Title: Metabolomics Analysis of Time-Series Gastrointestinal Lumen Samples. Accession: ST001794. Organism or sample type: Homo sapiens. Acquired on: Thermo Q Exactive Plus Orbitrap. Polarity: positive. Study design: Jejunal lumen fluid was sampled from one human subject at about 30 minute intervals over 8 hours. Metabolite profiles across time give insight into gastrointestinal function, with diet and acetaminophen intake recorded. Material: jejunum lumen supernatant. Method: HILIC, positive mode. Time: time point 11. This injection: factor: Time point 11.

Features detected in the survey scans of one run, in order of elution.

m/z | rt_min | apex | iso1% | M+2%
314.1468 | 9.84 | 6.7e5 | - | -
546.2898 | 9.84 | 5.0e5 | - | -
462.2571 | 9.85 | 2.6e6 | 23 | -
118.0865 | 9.85 | 2.1e6 | - | -
338.0848 | 9.85 | 1.1e6 | - | -
271.1046 | 9.85 | 8.1e5 | - | -
509.2479 | 9.86 | 3.0e6 | 24 | 4
364.1471 | 9.86 | 4.7e5 | - | -
322.1553 | 9.86 | 4.4e5 | - | -
90.0916 | 9.87 | 1.7e6 | - | -
460.2411 | 9.87 | 5.7e5 | - | -
360.1346 | 9.88 | 1.3e6 | 15 | 9
279.1557 | 9.88 | 6.4e5 | - | -
275.1609 | 9.88 | 4.7e5 | - | -
661.3643 | 9.88 | 4.6e5 | - | -
689.2130 | 9.88 | 2.8e6 | 29 | 10
408.2354 | 9.88 | 1.9e6 | 18 | -
111.0920 | 9.88 | 1.8e6 | - | -
285.1202 | 9.88 | 1.7e6 | 16 | -
346.2094 | 9.88 | 1.2e6 | - | -
429.2467 | 9.88 | 1.1e6 | 17 | -
88.1123 | 9.88 | 5.7e5 | - | -
214.0301 | 9.88 | 4.8e5 | - | -
305.1826 | 9.88 | 4.5e5 | - | -
461.2731 | 9.89 | 3.1e6 | 22 | 4
277.1403 | 9.89 | 1.4e6 | - | -
342.1415 | 9.89 | 1.2e6 | 18 | -
443.2372 | 9.89 | 1.1e6 | 20 | -
214.1487 | 9.89 | 6.9e5 | 14 | -
415.2311 | 9.90 | 2.0e6 | 15 | -
541.2561 | 9.90 | 4.7e5 | 75 | -
205.1188 | 9.91 | 5.9e5 | - | -
501.2675 | 9.91 | 5.5e5 | 31 | -
704.3739 | 9.91 | 4.4e5 | 62 | -
276.1563 | 9.92 | 2.7e6 | 11 | -
335.0747 | 9.92 | 1.7e6 | - | -
102.1280 | 9.92 | 1.6e6 | - | -
110.0716 | 9.92 | 9.8e5 | - | -
214.0339 | 9.92 | 6.5e5 | - | -
598.2947 | 9.93 | 1.8e6 | 31 | -
478.2468 | 9.93 | 1.0e6 | 41 | -
341.1576 | 9.93 | 8.0e5 | - | -
433.2053 | 9.93 | 7.1e5 | 20 | -
546.2898 | 9.93 | 4.9e5 | 28 | -
90.0916 | 9.94 | 1.9e6 | - | -
303.1784 | 9.94 | 1.3e6 | - | -
431.2205 | 9.94 | 8.7e5 | 41 | -
688.2916 | 9.94 | 7.3e5 | 29 | -
327.1420 | 9.95 | 2.6e6 | 12 | -
111.0919 | 9.95 | 1.7e6 | - | -
861.4340 | 9.95 | 5.1e5 | 48 | -
427.1947 | 9.97 | 2.2e6 | 20 | -
298.1883 | 9.97 | 5.3e5 | 8 | -
290.1467 | 9.98 | 2.7e6 | - | -
362.2131 | 9.98 | 1.7e6 | 42 | -
605.2856 | 9.98 | 8.7e5 | 50 | -
438.2209 | 9.98 | 4.4e5 | 13 | -
788.3885 | 9.99 | 9.9e5 | 74 | -
405.1626 | 9.99 | 8.9e5 | 17 | -
759.8784 | 9.99 | 5.6e5 | 86 | -
341.1822 | 9.99 | 4.8e5 | 45 | -
118.0865 | 10.00 | 2.3e6 | - | -
262.1406 | 10.00 | 1.3e6 | - | -
400.2089 | 10.00 | 1.0e6 | 18 | -
362.2035 | 10.00 | 1.0e6 | - | -
102.1280 | 10.01 | 1.7e6 | - | -
111.0920 | 10.01 | 1.6e6 | - | -
408.2101 | 10.01 | 9.5e5 | 14 | 26
417.1877 | 10.01 | 6.2e5 | - | -
466.2156 | 10.01 | 1.7e6 | 20 | -
552.2893 | 10.01 | 9.7e5 | 25 | -
245.0571 | 10.01 | 6.6e5 | - | -
113.1076 | 10.02 | 2.7e6 | - | -
332.1935 | 10.03 | 4.4e5 | - | -
88.0759 | 10.04 | 2.4e6 | - | -
118.0654 | 10.04 | 2.2e6 | - | -
381.2253 | 10.04 | 8.6e5 | 16 | 7
380.2036 | 10.04 | 5.9e5 | - | -
90.0916 | 10.05 | 2.1e6 | - | -
651.3356 | 10.05 | 5.8e5 | 102 | -
214.1462 | 10.05 | 5.7e5 | - | -
309.1320 | 10.05 | 1.6e6 | 10 | -
504.1934 | 10.05 | 1.3e6 | 16 | -
568.3106 | 10.05 | 5.8e5 | 83 | -
600.3138 | 10.05 | 5.3e5 | 62 | -
88.0759 | 10.06 | 2.1e6 | - | -
147.0768 | 10.06 | 5.8e5 | - | -
669.3153 | 10.07 | 6.3e5 | 61 | -
374.1300 | 10.07 | 5.0e5 | - | -
127.0392 | 10.08 | 1.7e6 | - | -
271.1590 | 10.08 | 7.8e5 | 25 | -
291.1559 | 10.08 | 2.6e6 | 11 | -
77.2912 | 10.08 | 1.5e6 | - | -
273.1453 | 10.08 | 1.3e6 | 12 | -
348.1888 | 10.08 | 1.3e6 | 18 | -
541.3102 | 10.08 | 4.8e5 | - | -
77.2898 | 10.09 | 2.0e6 | - | -
293.1365 | 10.09 | 1.9e6 | 12 | -
351.1770 | 10.09 | 1.1e6 | 12 | -
410.2144 | 10.09 | 9.2e5 | 16 | -
145.0499 | 10.11 | 2.5e6 | 7 | -
127.0393 | 10.11 | 2.2e6 | 8 | -
109.0287 | 10.11 | 9.3e5 | 5 | -
69.0337 | 10.11 | 4.6e5 | - | -
481.2154 | 10.11 | 4.6e5 | 32 | -
76.0267 | 10.11 | 4.6e5 | - | -
735.2057 | 10.12 | 1.5e6 | 41 | 19
487.1670 | 10.12 | 1.4e6 | 18 | -
649.2204 | 10.12 | 1.4e6 | 31 | -
369.0908 | 10.12 | 6.0e5 | - | -
163.0605 | 10.12 | 6.0e5 | - | -
81.0337 | 10.12 | 5.1e5 | - | -
152.0363 | 10.12 | 1.5e6 | 10 | 5
596.2791 | 10.12 | 1.4e6 | 29 | 3
111.0098 | 10.12 | 1.4e6 | 9 | -
129.0204 | 10.12 | 1.2e6 | 5 | -
82.5373 | 10.12 | 7.1e5 | - | -
265.0163 | 10.12 | 5.8e5 | 27 | 21
242.0004 | 10.12 | 4.6e5 | - | -
82.0140 | 10.12 | 4.6e5 | - | -
169.0462 | 10.13 | 1.3e6 | 12 | 15
139.1233 | 10.13 | 1.2e6 | - | -
483.9176 | 10.13 | 7.2e5 | 68 | -
146.0302 | 10.13 | 5.4e5 | - | -
298.0535 | 10.13 | 4.3e5 | - | -
851.2663 | 10.14 | 2.0e6 | 34 | 11
689.2131 | 10.14 | 1.5e6 | 28 | 11
118.0865 | 10.15 | 2.2e6 | - | -
391.7306 | 10.15 | 1.4e6 | 36 | -
342.1405 | 10.16 | 8.0e5 | 16 | -
214.1460 | 10.16 | 6.6e5 | - | -
113.1076 | 10.17 | 2.8e6 | 8 | -
77.0387 | 10.18 | 1.6e6 | - | -
284.1726 | 10.18 | 8.6e5 | 11 | -
214.0361 | 10.18 | 4.6e5 | - | -
499.2256 | 10.19 | 5.5e5 | 16 | -
214.0745 | 10.19 | 4.8e5 | - | -
328.0641 | 10.19 | 6.8e5 | - | -
111.0920 | 10.20 | 1.6e6 | - | -
366.1881 | 10.20 | 1.3e6 | 16 | -
118.0654 | 10.21 | 2.1e6 | - | -
90.0916 | 10.23 | 2.6e6 | - | -
110.0090 | 10.23 | 2.1e6 | - | -
77.0387 | 10.24 | 1.8e6 | - | -
522.2046 | 10.24 | 4.8e5 | - | -
355.0750 | 10.24 | 4.5e5 | - | -
139.1233 | 10.25 | 1.3e6 | - | -
75.1000 | 10.25 | 1.1e6 | - | -
214.0323 | 10.25 | 6.5e5 | - | -
413.2142 | 10.25 | 6.1e5 | - | -
90.0916 | 10.26 | 2.7e6 | - | -
88.0759 | 10.26 | 2.4e6 | - | -
396.1987 | 10.26 | 8.0e5 | 23 | -
628.2690 | 10.26 | 7.6e5 | 26 | -
156.0772 | 10.27 | 2.8e6 | - | -
102.1280 | 10.27 | 1.7e6 | 10 | -
85.0286 | 10.27 | 1.2e6 | - | -
829.2838 | 10.27 | 9.1e5 | 33 | 14
423.2095 | 10.27 | 8.9e5 | 13 | -
325.1136 | 10.27 | 7.0e5 | 14 | -
88.1123 | 10.27 | 6.2e5 | - | -
424.1933 | 10.27 | 4.9e5 | - | -
318.1305 | 10.27 | 1.5e6 | 15 | -
60.0447 | 10.28 | 7.7e5 | - | -
85.0286 | 10.29 | 1.5e6 | - | -
97.0287 | 10.29 | 1.5e6 | - | -
127.0393 | 10.29 | 5.4e5 | - | -
846.3110 | 10.30 | 3.0e6 | 36 | 11
118.0654 | 10.30 | 1.9e6 | - | -
117.8025 | 10.30 | 8.7e5 | - | -
145.0499 | 10.30 | 5.5e5 | - | -
117.8051 | 10.30 | 5.1e5 | - | -
493.2021 | 10.31 | 1.6e6 | 21 | -
214.0359 | 10.31 | 5.1e5 | - | -
118.0865 | 10.32 | 2.4e6 | - | -
111.0920 | 10.32 | 1.7e6 | - | -
116.1073 | 10.32 | 6.5e5 | - | -
113.1076 | 10.33 | 2.9e6 | - | -
122.0967 | 10.33 | 7.6e5 | - | -
95.0494 | 10.34 | 6.9e5 | 7 | -
118.0866 | 10.35 | 2.2e6 | - | -
118.0654 | 10.35 | 1.9e6 | - | -
102.1280 | 10.35 | 1.7e6 | - | -
84.9599 | 10.36 | 5.9e5 | - | -
88.0759 | 10.38 | 2.6e6 | - | -
528.2416 | 10.38 | 5.5e5 | 20 | -
84.9599 | 10.40 | 8.7e5 | - | -
125.9866 | 10.41 | 7.9e5 | - | -
88.1123 | 10.41 | 6.9e5 | - | -
633.2729 | 10.42 | 5.7e5 | 25 | -
88.0760 | 10.42 | 2.4e6 | - | -
214.0304 | 10.42 | 5.8e5 | - | -
113.1076 | 10.43 | 2.9e6 | - | -
111.0920 | 10.43 | 1.5e6 | - | -
135.1019 | 10.43 | 6.0e5 | - | -
75.1000 | 10.44 | 9.2e5 | - | -
116.1073 | 10.45 | 6.7e5 | - | -
77.0387 | 10.46 | 1.9e6 | 8 | -
85.0286 | 10.47 | 6.6e5 | - | -
97.0287 | 10.47 | 6.2e5 | - | -
118.0865 | 10.48 | 2.4e6 | - | -
143.9972 | 10.48 | 1.0e6 | - | -
60.0447 | 10.48 | 8.3e5 | - | -
118.0654 | 10.49 | 2.1e6 | - | -
167.0133 | 10.50 | 1.7e6 | 7 | -
60.0447 | 10.52 | 6.9e5 | - | -
100.1123 | 10.52 | 4.6e5 | - | -
113.1076 | 10.53 | 2.8e6 | - | -
111.0920 | 10.53 | 1.5e6 | - | -
214.0295 | 10.55 | 4.6e5 | - | -
118.0654 | 10.55 | 2.1e6 | - | -
60.0448 | 10.56 | 8.1e5 | - | -
111.0920 | 10.57 | 1.4e6 | - | -
97.0287 | 10.57 | 6.6e5 | - | -
85.0286 | 10.57 | 6.0e5 | - | -
118.0865 | 10.59 | 2.5e6 | - | -
113.1076 | 10.61 | 2.7e6 | - | -
77.0387 | 10.61 | 2.0e6 | - | -
88.1123 | 10.61 | 6.1e5 | - | -
115.1233 | 10.61 | 5.7e5 | - | -
60.0448 | 10.64 | 6.8e5 | - | -
111.0920 | 10.66 | 1.4e6 | - | -
84.9600 | 10.67 | 3.2e6 | - | -
125.9866 | 10.67 | 2.9e6 | - | -
139.1234 | 10.67 | 1.0e6 | - | -
75.1000 | 10.67 | 9.8e5 | - | -
214.0358 | 10.67 | 5.1e5 | - | -
122.0968 | 10.68 | 6.9e5 | - | -
60.0447 | 10.69 | 8.2e5 | - | -
77.0386 | 10.70 | 1.7e6 | - | -
116.1073 | 10.70 | 6.9e5 | - | -
139.1234 | 10.72 | 1.1e6 | - | -
122.0968 | 10.72 | 6.6e5 | - | -
214.1451 | 10.72 | 6.1e5 | - | -
88.1123 | 10.72 | 5.9e5 | - | -
60.0447 | 10.72 | 7.8e5 | - | -
118.0654 | 10.73 | 2.2e6 | - | -
102.1280 | 10.73 | 1.7e6 | - | -
101.0793 | 10.73 | 4.3e5 | - | -
111.0920 | 10.74 | 1.4e6 | - | -
141.0007 | 10.74 | 2.9e6 | - | -
88.0759 | 10.75 | 2.8e6 | - | -
77.0387 | 10.75 | 1.9e6 | - | -
60.0447 | 10.76 | 7.6e5 | - | -
214.0361 | 10.76 | 5.8e5 | - | -
84.9600 | 10.77 | 2.9e6 | - | -
125.9866 | 10.77 | 2.5e6 | - | -
88.1123 | 10.77 | 6.2e5 | - | -
139.1234 | 10.78 | 9.9e5 | - | -
111.0920 | 10.79 | 1.4e6 | - | -
214.0297 | 10.79 | 4.3e5 | - | -
77.0386 | 10.82 | 1.8e6 | 9 | -
113.1076 | 10.83 | 2.7e6 | - | -
88.0760 | 10.84 | 2.5e6 | - | -
102.1280 | 10.84 | 1.8e6 | - | -
111.0920 | 10.84 | 1.5e6 | - | -
111.0920 | 10.86 | 1.3e6 | - | -
88.0760 | 10.87 | 2.4e6 | - | -
118.0654 | 10.87 | 1.8e6 | - | -
88.1123 | 10.87 | 6.1e5 | - | -
60.0447 | 10.88 | 8.0e5 | - | -
122.0967 | 10.88 | 6.5e5 | - | -
214.1457 | 10.88 | 6.7e5 | - | -
113.1076 | 10.90 | 2.7e6 | - | -
141.9590 | 10.90 | 1.4e6 | - | -
214.1503 | 10.90 | 5.4e5 | 11 | -
118.0865 | 10.91 | 2.4e6 | - | -
111.0919 | 10.91 | 1.3e6 | - | -
113.1076 | 10.92 | 2.7e6 | - | -
77.0387 | 10.92 | 2.0e6 | - | -
84.9599 | 10.93 | 2.6e6 | 1 | -
125.9866 | 10.93 | 2.0e6 | - | -
102.1280 | 10.93 | 1.6e6 | - | -
60.0447 | 10.95 | 8.9e5 | - | -
111.0920 | 10.96 | 1.3e6 | - | -
118.0654 | 10.96 | 1.7e6 | - | -
214.1492 | 10.97 | 6.6e5 | - | -
122.0967 | 10.98 | 6.5e5 | 13 | -
118.0865 | 10.99 | 2.5e6 | - | -
60.0448 | 10.99 | 7.6e5 | - | -
84.9599 | 10.99 | 2.3e6 | - | -
135.1019 | 10.99 | 6.5e5 | - | -
102.1280 | 11.01 | 1.7e6 | - | -
75.1000 | 11.01 | 9.3e5 | - | -
139.1234 | 11.02 | 9.7e5 | - | -
95.0494 | 11.02 | 7.6e5 | - | -
88.1123 | 11.02 | 6.3e5 | 6 | -
113.1076 | 11.03 | 2.6e6 | - | -
118.0654 | 11.03 | 2.0e6 | - | -
60.0448 | 11.04 | 8.2e5 | - | -
115.1233 | 11.05 | 6.4e5 | - | -
111.0920 | 11.05 | 1.3e6 | - | -
113.1076 | 11.06 | 2.6e6 | - | -
125.9866 | 11.06 | 1.8e6 | - | -
214.1466 | 11.06 | 7.1e5 | - | -
77.0387 | 11.07 | 2.1e6 | - | -
84.9599 | 11.08 | 2.1e6 | - | -
111.0920 | 11.10 | 1.2e6 | - | -
118.0654 | 11.11 | 1.9e6 | - | -
60.0448 | 11.11 | 8.1e5 | - | -
122.0968 | 11.12 | 6.0e5 | - | -
101.0793 | 11.12 | 4.6e5 | - | -
113.1076 | 11.13 | 2.7e6 | - | -
118.0866 | 11.14 | 2.6e6 | - | -
139.1233 | 11.14 | 9.5e5 | - | -
125.9866 | 11.14 | 1.5e6 | - | -
122.0967 | 11.15 | 6.5e5 | - | -
84.9599 | 11.16 | 2.0e6 | - | -
77.0387 | 11.16 | 1.9e6 | - | -
102.1280 | 11.17 | 1.9e6 | - | -
118.0654 | 11.17 | 1.7e6 | - | -
111.0920 | 11.17 | 1.3e6 | 10 | -
84.9600 | 11.18 | 1.7e6 | - | -
214.0303 | 11.20 | 6.2e5 | - | -
88.0759 | 11.21 | 2.5e6 | - | -
60.0447 | 11.25 | 9.9e5 | - | -
95.0494 | 11.25 | 7.8e5 | - | -
111.0920 | 11.29 | 1.4e6 | - | -
139.1233 | 11.29 | 9.2e5 | - | -
125.9866 | 11.30 | 1.4e6 | - | -
88.1123 | 11.30 | 6.9e5 | 5 | -
88.0759 | 11.32 | 2.6e6 | - | -
84.9599 | 11.32 | 1.6e6 | - | -
118.0865 | 11.33 | 2.6e6 | - | -
113.1076 | 11.35 | 2.7e6 | - | -
88.0759 | 11.35 | 2.5e6 | - | -
60.0447 | 11.35 | 8.1e5 | - | -
214.0332 | 11.36 | 7.6e5 | - | -
214.0360 | 11.37 | 4.8e5 | - | -
102.1280 | 11.37 | 1.9e6 | - | -
111.0920 | 11.37 | 1.2e6 | - | -
113.1076 | 11.39 | 2.6e6 | - | -
88.1123 | 11.39 | 6.4e5 | - | -
61.0400 | 11.39 | 4.6e5 | - | -
139.1234 | 11.40 | 9.9e5 | - | -
60.0447 | 11.40 | 7.6e5 | - | -
88.0759 | 11.41 | 2.6e6 | - | -
84.9599 | 11.41 | 1.6e6 | - | -
95.0494 | 11.42 | 8.3e5 | - | -
60.0447 | 11.43 | 8.1e5 | - | -
113.1076 | 11.44 | 2.5e6 | - | -
102.1281 | 11.45 | 1.7e6 | - | -
95.0494 | 11.46 | 8.9e5 | - | -
88.1123 | 11.46 | 6.4e5 | - | -
214.1447 | 11.46 | 5.6e5 | - | -
61.0400 | 11.46 | 5.0e5 | - | -
118.0654 | 11.48 | 2.1e6 | - | -
60.0447 | 11.48 | 9.4e5 | - | -
84.9599 | 11.51 | 1.5e6 | - | -
77.0387 | 11.51 | 1.9e6 | - | -
111.0920 | 11.52 | 1.2e6 | - | -
88.1123 | 11.53 | 6.6e5 | - | -
88.0759 | 11.54 | 2.5e6 | - | -
118.0654 | 11.55 | 1.7e6 | - | -
75.1002 | 11.56 | 9.2e5 | - | -
139.1234 | 11.56 | 8.5e5 | - | -
141.9590 | 11.57 | 1.9e6 | - | -
113.1076 | 11.58 | 2.6e6 | - | -
77.0387 | 11.58 | 2.1e6 | - | -
102.1280 | 11.58 | 1.7e6 | - | -
214.1482 | 11.58 | 7.5e5 | - | -
141.0007 | 11.58 | 2.9e6 | - | -
118.0865 | 11.58 | 2.6e6 | - | -
159.9696 | 11.61 | 6.8e5 | - | -
102.1280 | 11.61 | 1.6e6 | - | -
111.0920 | 11.61 | 1.2e6 | - | -
60.0448 | 11.62 | 9.9e5 | - | -
88.1123 | 11.64 | 6.7e5 | - | -
102.1280 | 11.64 | 1.7e6 | - | -
118.0865 | 11.65 | 2.4e6 | - | -
111.0920 | 11.65 | 1.1e6 | - | -
118.0654 | 11.66 | 1.7e6 | - | -
118.0866 | 11.68 | 2.3e6 | - | -
214.0304 | 11.68 | 6.9e5 | - | -
214.1452 | 11.68 | 6.0e5 | - | -
118.0654 | 11.70 | 1.7e6 | - | -
113.1076 | 11.71 | 2.7e6 | - | -
182.9857 | 11.71 | 1.3e6 | - | -
95.0494 | 11.72 | 8.4e5 | - | -
158.9617 | 11.72 | 4.7e5 | - | -
125.9866 | 11.73 | 9.3e5 | - | -
102.1280 | 11.73 | 1.9e6 | - | -
77.0387 | 11.74 | 2.0e6 | 7 | -
84.9599 | 11.74 | 1.2e6 | - | -
88.1123 | 11.74 | 6.7e5 | - | -
139.1234 | 11.74 | 8.7e5 | - | -
88.0759 | 11.75 | 2.6e6 | - | -
75.1000 | 11.76 | 1.0e6 | - | -
214.0345 | 11.76 | 7.0e5 | - | -
61.0400 | 11.77 | 5.6e5 | - | -
125.9866 | 11.78 | 8.5e5 | - | -
113.1076 | 11.79 | 2.8e6 | - | -
141.9590 | 11.79 | 1.8e6 | - | -
259.1483 | 11.79 | 1.8e6 | 15 | -
214.1023 | 11.79 | 1.3e6 | - | -
77.0387 | 11.79 | 2.0e6 | - | -
139.1234 | 11.79 | 8.7e5 | - | -
60.0448 | 11.79 | 8.2e5 | - | -
118.0654 | 11.81 | 2.3e6 | - | -
113.9640 | 11.81 | 4.5e5 | - | -
